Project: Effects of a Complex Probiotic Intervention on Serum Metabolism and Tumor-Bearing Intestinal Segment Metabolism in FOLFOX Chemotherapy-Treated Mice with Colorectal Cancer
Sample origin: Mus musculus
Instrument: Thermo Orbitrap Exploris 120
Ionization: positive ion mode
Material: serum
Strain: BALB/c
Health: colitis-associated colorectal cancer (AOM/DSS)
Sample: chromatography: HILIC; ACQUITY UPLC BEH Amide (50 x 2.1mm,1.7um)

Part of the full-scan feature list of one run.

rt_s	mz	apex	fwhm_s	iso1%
194	610.184	1.0e5	12	52
194	614.484	8.9e4	8	-
194	116.030	8.6e4	3	-
194	213.066	6.5e4	4	-
194	280.162	5.7e4	12	-
195	158.188	3.0e5	3	-
195	161.198	2.6e5	3	-
195	83.120	2.0e5	4	-
195	123.088	1.6e5	3	-
195	205.086	8.5e4	12	-
195	141.005	6.4e4	11	-
195	170.096	5.8e4	11	-
195	181.022	5.3e4	4	-
195	168.251	1.4e6	4	-
195	166.086	7.9e5	3	-
195	196.097	2.4e5	3	-
195	146.081	1.9e5	3	-
195	283.140	1.1e5	3	-
195	147.113	9.2e4	12	-
195	570.458	8.0e4	8	-
195	102.055	6.9e4	12	-
196	117.066	6.9e5	2	10
196	191.081	5.8e5	2	-
197	144.927	9.0e5	2	-
197	284.972	1.3e6	7	-
197	344.984	5.5e5	12	-
199	744.978	2.8e6	5	-
199	1043.469	2.1e6	5	-
199	582.994	1.3e6	5	-
199	254.983	1.1e6	8	-
199	418.988	8.7e5	6	-
199	299.009	8.3e5	5	-
199	448.978	7.0e5	7	-
199	135.003	5.6e5	8	-
199	1113.491	2.9e6	4	79
199	1154.494	2.3e6	4	-
199	1171.536	2.2e6	3	149
199	111.892	2.1e6	3	-
199	1125.474	1.9e6	5	-
199	81.333	1.5e6	4	-
199	500.991	1.2e6	5	-
199	666.986	1.2e6	3	-
199	584.983	1.2e6	3	-
199	597.511	1.1e6	3	-
199	625.984	1.1e6	3	-
199	90.445	1.0e6	3	-
199	747.001	7.2e5	4	-
199	228.021	5.7e5	3	-
200	1130.534	2.8e6	3	-
200	1183.516	2.4e6	3	-
200	96.332	2.1e6	5	-
200	72.222	1.8e6	4	-
200	76.777	1.7e6	4	-
200	75.558	1.7e6	4	-
200	84.669	1.4e6	4	-
200	105.443	1.3e6	4	-
200	486.488	1.2e6	5	-
200	85.889	1.2e6	4	-
200	80.002	1.1e6	3	-
200	93.781	1.1e6	3	-
200	543.981	1.0e6	4	-
200	95.000	9.0e5	3	-
200	555.000	8.6e5	6	-
200	1132.335	8.2e5	3	-
200	76.833	5.7e5	3	-
200	87.332	5.2e5	3	-
200	435.979	4.1e5	5	-
200	100.887	3.9e5	3	-
201	104.989	2.7e6	7	-
201	1165.973	2.2e6	5	75
201	186.987	1.9e6	7	-
201	187.006	1.9e6	7	-
201	707.988	8.8e5	3	-
201	91.776	5.7e5	3	-
201	830.993	5.6e5	3	-
201	1124.968	2.6e6	5	44
201	104.997	2.2e6	7	-
201	1095.949	1.9e6	4	83
201	1014.449	1.8e6	3	-
201	1177.953	1.3e6	5	-
201	187.004	1.3e6	8	-
201	73.553	8.8e5	4	-
201	82.664	8.3e5	4	-
201	146.019	7.0e5	6	-
201	98.994	4.9e5	5	-
202	742.967	2.9e6	7	-
202	768.438	2.8e6	3	-
202	592.452	2.7e6	4	-
202	1025.926	2.7e6	3	-
202	498.469	2.7e6	7	47
202	850.442	2.6e6	3	-
202	809.441	2.3e6	5	157
202	551.451	2.2e6	4	54
202	932.445	2.1e6	3	-
202	727.438	2.0e6	3	-
202	891.443	2.0e6	4	117
202	973.447	1.9e6	6	94
202	974.922	1.6e6	3	-
202	824.970	1.6e6	7	-
202	1148.930	1.5e6	3	-
202	1160.913	1.5e6	3	-
202	1055.450	1.5e6	3	110
202	1107.930	1.3e6	3	81
202	906.974	1.1e6	4	-
202	89.883	9.4e5	6	-
202	80.771	9.1e5	5	-
202	104.986	8.4e5	8	-
202	271.973	6.4e5	8	-
203	144.985	2.9e6	9	-
203	540.948	2.9e6	4	-
203	996.907	2.8e6	3	-
203	873.901	2.8e6	3	29
203	709.895	2.7e6	3	-
203	955.905	2.6e6	3	33
203	1078.910	2.4e6	3	-
203	510.449	2.3e6	3	-
203	686.436	2.3e6	3	-
203	885.882	2.1e6	2	-
203	684.925	1.9e6	5	-
203	821.421	1.9e6	3	-
203	698.416	1.8e6	3	-
203	1037.907	1.7e6	3	-
203	780.419	1.7e6	3	-
203	739.418	1.6e6	3	-
203	762.878	1.6e6	3	-
203	967.885	1.6e6	3	-
203	645.435	1.5e6	3	-
203	458.945	1.5e6	6	-
203	1020.867	1.4e6	2	-
203	604.433	1.4e6	3	-
203	952.941	1.4e6	3	-
203	563.431	1.3e6	3	-
203	706.931	1.3e6	4	-
203	1026.429	1.3e6	3	-
203	766.929	1.2e6	4	-
203	938.864	1.2e6	3	-
203	522.430	1.1e6	3	-
203	870.939	1.1e6	3	-
203	1102.870	1.1e6	3	-
203	71.660	1.1e6	4	-
203	657.415	1.0e6	3	-
203	892.919	1.0e6	3	-
203	376.942	1.0e6	5	-
203	481.428	7.8e5	3	-
203	518.966	7.0e5	4	-
203	469.447	6.8e5	3	-
203	710.397	6.7e5	3	-
203	1056.931	6.7e5	3	-
203	916.883	5.6e5	3	-
203	107.967	4.4e5	7	-
203	627.892	2.8e6	3	-
203	462.031	2.7e6	2	-
203	646.911	2.4e6	4	-
203	544.034	2.3e6	2	-
203	403.988	2.0e6	3	-
203	545.889	2.0e6	3	-
203	844.881	1.9e6	3	-
203	598.872	1.9e6	3	-
203	774.858	1.8e6	3	-
203	639.873	1.8e6	3	-
203	680.875	1.7e6	3	-
203	380.028	1.6e6	3	-
203	803.879	1.6e6	3	-
203	651.853	1.6e6	3	-
203	721.876	1.6e6	3	-
203	856.861	1.5e6	3	-
203	557.870	1.3e6	3	-
203	624.930	1.1e6	3	-
203	451.906	1.0e6	4	-
203	894.900	9.1e5	3	-
203	834.877	9.1e5	3	-
203	792.892	7.5e5	3	-
203	669.396	7.4e5	3	-
203	575.412	7.2e5	3	-
203	976.902	6.7e5	3	-
203	704.835	6.1e5	3	-
203	542.927	5.9e5	4	-
204	321.986	2.9e6	3	-
204	692.855	1.9e6	3	-
204	610.852	1.8e6	4	-
204	463.886	1.4e6	3	-
204	216.022	1.4e6	3	-
204	730.893	1.3e6	4	-
204	648.890	1.2e6	4	-
204	812.895	1.2e6	3	-
204	564.909	1.1e6	5	-
204	256.014	1.1e6	3	-
204	663.834	1.1e6	3	-
204	569.851	1.1e6	3	-
204	516.868	1.1e6	3	-
204	475.867	9.6e5	3	-
204	652.845	9.4e5	3	-
204	752.875	8.2e5	4	-
204	670.872	7.1e5	3	-
204	734.851	6.9e5	3	-
204	664.824	6.8e5	3	-
204	279.975	6.7e5	3	-
204	708.883	6.7e5	3	-
204	345.947	6.0e5	5	-
204	745.839	5.9e5	3	-
204	482.906	5.6e5	4	-
204	460.924	5.4e5	3	-
204	814.879	3.8e5	3	-
205	364.008	2.4e6	3	-
205	422.050	1.7e6	2	-
205	210.956	1.6e6	5	-
205	216.033	1.6e6	2	-
205	528.849	1.5e6	6	-
205	321.997	1.5e6	3	-
205	544.881	1.4e6	5	-
205	626.883	1.2e6	4	-
205	282.005	1.0e6	3	-
205	298.036	9.9e5	2	-
205	487.847	8.1e5	3	-
205	469.972	6.9e5	2	-
205	588.871	5.6e5	4	-
205	612.832	4.3e5	4	-
205	650.873	3.6e5	3	-
205	930.724	3.3e5	3	-
205	90.055	1.8e6	3	-
205	400.903	1.1e6	5	-
205	541.819	1.0e6	3	-
205	387.969	9.9e5	3	-
205	954.686	6.8e5	3	-
205	605.792	5.9e5	3	-
205	932.703	5.7e5	3	-
205	466.841	5.6e5	2	-
205	884.788	4.6e5	5	-
205	484.885	4.3e5	4	-
205	667.793	3.9e5	3	-
205	826.739	3.7e5	4	-
205	583.810	3.6e5	3	-
205	824.762	3.3e5	3	-
205	672.852	3.0e5	3	-
205	462.903	3.0e5	4	-
205	594.801	2.8e5	2	-
205	758.813	2.8e5	4	-
205	296.918	2.7e5	4	-
205	650.841	2.5e5	4	-
206	116.082	2.0e6	3	-
206	462.878	1.7e6	5	-
206	265.111	1.4e6	7	12
206	318.900	9.3e5	5	-
206	614.811	8.8e5	5	14
206	634.815	5.8e5	5	-
206	262.981	5.1e5	10	-
206	590.849	4.6e5	5	-
206	506.868	4.5e5	5	-
206	804.758	4.3e5	3	-
206	144.927	4.2e5	12	-
206	740.780	4.0e5	3	-
206	718.798	3.9e5	3	-
206	802.781	3.2e5	4	-
206	771.783	2.6e5	3	-
206	208.938	2.4e5	3	-
206	568.868	2.3e5	4	-
206	180.978	2.1e5	13	-
206	742.757	2.0e5	4	-
206	764.739	2.0e5	4	-
206	630.868	1.5e5	4	-
206	198.149	1.5e5	3	-
207	424.864	1.5e6	5	-
207	486.839	1.3e6	5	-
207	552.810	1.2e6	5	-
207	592.829	9.9e5	5	-
207	530.829	9.4e5	5	-
207	698.795	9.2e5	4	12
207	508.847	8.2e5	5	-
207	486.864	7.9e5	5	-
207	402.882	7.8e5	5	-
207	568.842	6.7e5	5	-
207	822.793	6.5e5	3	19
207	120.102	6.0e5	16	-
207	782.775	5.9e5	5	-
207	636.793	5.7e5	5	15
207	126.103	5.7e5	12	-
207	658.775	5.0e5	5	-
207	102.091	4.9e5	5	-
207	720.775	4.0e5	4	-
207	844.776	3.2e5	4	-
207	696.816	3.0e5	3	-
207	592.803	2.8e5	5	-
207	674.835	2.7e5	4	-
207	1012.741	2.6e5	4	-
207	950.740	2.2e5	3	-
207	813.774	1.9e5	4	-
207	302.974	1.9e5	5	-
207	749.803	1.8e5	3	-
207	727.821	1.8e5	3	-
207	926.781	1.5e5	3	-
207	526.884	1.5e5	3	-
207	736.832	1.4e5	3	-
207	1118.703	1.2e5	3	-
207	820.813	1.1e5	3	-
207	939.748	1.1e5	3	-
207	524.904	9.3e4	3	-
207	676.811	1.1e6	5	-
207	570.846	1.0e6	5	10
207	654.829	9.5e5	5	-
207	176.128	8.0e5	3	10
207	103.039	7.2e5	3	-
207	163.110	6.5e5	3	-
207	906.776	5.8e5	4	22
207	738.811	5.6e5	5	-
207	760.793	5.3e5	5	-
207	716.829	5.2e5	3	-
207	990.759	5.0e5	3	26
207	632.847	4.9e5	5	-
207	319.895	4.7e5	8	-
207	800.808	4.5e5	5	23
207	266.097	4.1e5	3	-
207	928.754	4.1e5	5	-
207	125.021	3.9e5	3	-
207	780.801	3.6e5	4	-
207	968.777	3.5e5	5	26
207	1136.744	3.3e5	3	29
207	1052.760	3.3e5	4	31
207	359.888	3.3e5	8	-
207	1074.741	3.2e5	3	-
207	358.893	3.2e5	4	-
207	464.883	2.9e5	4	-
207	548.865	2.9e5	5	-
207	864.785	2.9e5	5	-
207	252.928	2.6e5	5	-
207	707.812	2.6e5	3	-
207	1032.748	2.6e5	3	-
207	948.767	2.3e5	3	-
207	791.793	2.3e5	4	-
207	959.758	2.3e5	3	-
207	1096.720	2.0e5	4	-
207	853.794	2.0e5	3	-
207	833.785	1.9e5	3	-
207	895.785	1.9e5	3	-
207	937.776	1.9e5	3	-
207	811.801	1.8e5	3	-
207	1158.725	1.8e5	3	-
207	290.884	1.8e5	11	-
207	875.776	1.8e5	3	-
207	1034.721	1.8e5	4	-
207	1001.751	1.7e5	3	-
207	531.824	1.6e5	5	-
207	85.028	1.5e5	3	-
207	979.767	1.4e5	3	-
207	823.296	1.3e5	2	96
207	966.797	1.3e5	3	-
207	1050.780	1.3e5	3	-
207	885.790	1.3e5	4	-
207	674.803	1.2e5	3	-
207	1134.763	1.2e5	3	-
207	507.863	1.1e5	5	-
207	398.886	1.0e5	3	-
207	949.268	7.9e4	3	-
207	896.285	7.5e4	3	-
208	118.061	5.4e5	6	-
208	425.859	2.4e5	9	-
208	465.852	1.7e5	5	-
208	907.275	1.4e5	3	93
208	1021.759	1.3e5	3	-
208	1054.731	1.2e5	3	-
208	991.261	1.1e5	3	123
208	396.848	1.1e5	4	-
208	571.817	5.8e4	4	-
209	203.139	2.7e5	3	-
209	250.892	1.5e5	13	-
209	217.105	1.1e5	8	-
209	658.510	5.5e4	15	-
209	356.856	1.4e5	11	-
209	540.447	5.7e4	12	-
210	173.071	1.5e5	39	-
210	198.124	1.4e5	15	-
210	290.269	7.7e4	15	-
210	206.117	7.5e4	4	-
210	204.134	6.6e4	13	-
210	173.078	5.6e4	7	-
211	116.082	2.6e6	6	4
211	144.102	2.0e6	3	-
211	288.075	1.5e6	3	-
211	99.055	9.9e5	7	4
211	310.057	9.6e5	3	-
211	76.076	9.2e5	15	-
211	332.039	6.4e5	3	-
211	270.064	4.0e5	3	-
211	133.080	3.4e5	8	-
211	85.132	2.7e5	14	-
211	204.123	1.8e5	20	-
211	330.191	1.6e5	3	-
211	125.082	1.2e5	16	-
211	126.022	1.1e5	3	-
211	153.063	9.3e4	9	-
211	173.128	7.9e4	3	-
211	275.277	7.0e4	15	-
211	133.074	6.7e4	8	-
211	109.076	6.5e4	17	-
211	184.920	6.0e4	12	-
211	132.070	5.4e4	4	-
212	130.098	7.8e5	15	6
212	104.107	3.9e5	19	-
212	143.082	2.5e5	10	-
212	203.053	1.8e5	5	-
212	261.144	1.6e5	5	-
